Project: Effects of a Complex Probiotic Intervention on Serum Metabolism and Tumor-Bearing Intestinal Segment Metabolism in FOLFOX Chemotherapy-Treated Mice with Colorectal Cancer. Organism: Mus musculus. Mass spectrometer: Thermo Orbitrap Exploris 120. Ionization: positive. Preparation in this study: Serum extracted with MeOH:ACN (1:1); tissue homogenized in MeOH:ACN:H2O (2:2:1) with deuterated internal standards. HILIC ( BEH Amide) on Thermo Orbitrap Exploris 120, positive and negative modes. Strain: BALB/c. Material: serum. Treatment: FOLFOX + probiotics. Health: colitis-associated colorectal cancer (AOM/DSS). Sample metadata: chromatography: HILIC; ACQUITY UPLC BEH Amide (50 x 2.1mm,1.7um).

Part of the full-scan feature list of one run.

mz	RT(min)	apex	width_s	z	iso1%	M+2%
114.893	3.05	8.4e4	4	-	-	-
156.042	3.06	1.2e6	6	-	-	-
741.531	3.06	2.6e5	4	-	-	-
196.952	3.06	2.4e5	9	-	-	-
824.557	3.06	2.0e5	5	-	-	-
468.731	3.06	1.8e5	5	-	-	-
848.556	3.06	1.4e5	2	-	-	-
376.788	3.06	1.4e5	6	-	-	-
276.832	3.06	1.3e5	6	-	-	-
872.556	3.06	1.3e5	4	-	-	-
634.740	3.06	1.3e5	3	-	-	-
396.790	3.06	1.3e5	6	-	-	-
280.949	3.06	1.2e5	6	-	-	-
674.676	3.06	1.1e5	6	-	-	-
314.787	3.08	1.9e6	6	-	-	-
323.039	3.08	1.0e6	3	-	-	-
370.754	3.08	8.0e5	6	-	-	-
232.842	3.08	7.6e5	6	-	-	-
316.785	3.08	6.9e5	6	-	-	-
160.901	3.08	6.8e5	9	-	-	-
360.995	3.08	6.1e5	3	-	-	-
285.083	3.08	4.0e5	2	-	-	-
153.041	3.08	3.6e5	2	-	-	-
372.752	3.08	3.3e5	6	-	-	-
414.743	3.08	3.0e5	6	-	-	-
350.896	3.08	2.8e5	7	-	-	-
514.699	3.08	2.4e5	3	-	-	-
576.698	3.08	2.1e5	3	-	-	-
452.699	3.08	2.1e5	6	-	-	-
415.739	3.08	1.6e5	4	-	-	-
476.744	3.08	1.5e5	6	-	-	-
638.698	3.08	1.5e5	3	-	-	-
195.881	3.08	1.4e5	8	-	-	-
676.656	3.08	1.3e5	3	-	-	-
678.653	3.08	1.2e5	2	-	-	-
516.698	3.08	1.2e5	3	-	-	-
318.783	3.08	1.2e5	6	-	-	-
640.698	3.08	1.1e5	3	-	-	-
454.697	3.08	1.0e5	2	-	-	-
432.841	3.08	9.7e4	6	-	-	-
478.742	3.08	7.6e4	3	-	-	-
277.096	3.08	7.5e4	4	-	-	-
488.808	3.08	7.4e4	3	-	-	-
417.737	3.08	7.4e4	4	-	-	-
102.091	3.09	6.6e5	11	1	6	-
298.813	3.09	2.3e5	9	-	-	-
354.780	3.09	1.3e5	4	-	-	-
162.899	3.09	9.5e4	9	-	-	-
333.793	3.09	9.3e4	5	-	-	-
277.105	3.09	8.4e4	5	-	-	-
334.864	3.09	7.9e4	4	-	-	-
174.124	3.10	1.5e6	4	1	8	-
227.043	3.10	1.3e6	2	-	-	-
189.087	3.10	6.7e5	2	-	-	-
70.065	3.10	5.9e5	10	1	5	-
241.155	3.10	3.4e5	9	1	12	-
98.071	3.10	2.2e5	9	-	-	-
592.368	3.10	2.2e5	3	-	-	-
130.050	3.10	1.6e5	3	-	-	-
78.956	3.10	1.0e5	10	-	-	-
216.868	3.10	9.8e4	5	-	-	-
102.037	3.10	8.9e4	6	-	-	-
84.044	3.10	8.5e4	12	-	-	-
141.066	3.11	1.9e6	5	1	7	-
444.296	3.11	9.4e5	2	-	-	-
373.133	3.11	8.9e5	3	1	19	-
174.113	3.11	7.1e5	3	-	-	-
293.113	3.11	4.6e5	5	1	12	-
229.155	3.11	4.6e5	9	1	12	-
188.128	3.11	2.7e5	9	-	-	-
123.055	3.11	1.0e5	3	-	-	-
193.962	3.11	9.2e4	4	-	-	-
116.986	3.11	7.9e4	12	-	-	-
119.118	3.11	7.0e4	8	-	-	-
120.102	3.13	3.4e6	9	1	6	-
168.077	3.13	1.2e5	8	-	-	-
129.066	3.13	1.1e5	9	-	-	-
199.999	3.13	8.7e4	12	-	-	-
310.176	3.13	8.1e4	5	-	-	-
200.997	3.13	6.2e4	12	-	-	-
266.054	3.13	5.9e4	6	-	-	-
73.084	3.13	5.1e4	9	-	-	-
111.055	3.14	1.8e6	9	1	5	-
74.096	3.14	7.7e5	12	1	5	-
83.060	3.14	7.2e5	12	1	4	-
97.076	3.14	3.0e5	12	-	-	-
110.071	3.14	2.1e5	5	-	-	-
89.071	3.14	1.6e5	9	-	-	-
95.060	3.14	1.4e5	8	-	-	-
125.071	3.14	1.3e5	9	-	-	-
139.098	3.14	9.6e4	7	-	-	-
130.159	3.14	9.3e4	12	-	-	-
548.788	3.14	9.3e4	3	-	-	-
213.123	3.14	8.7e4	6	-	-	-
228.160	3.14	8.4e4	3	-	-	-
100.076	3.14	7.9e4	12	-	-	-
142.086	3.14	7.6e4	9	-	-	-
169.061	3.14	7.5e4	8	-	-	-
167.048	3.14	7.3e4	12	-	-	-
100.039	3.14	7.0e4	5	-	-	-
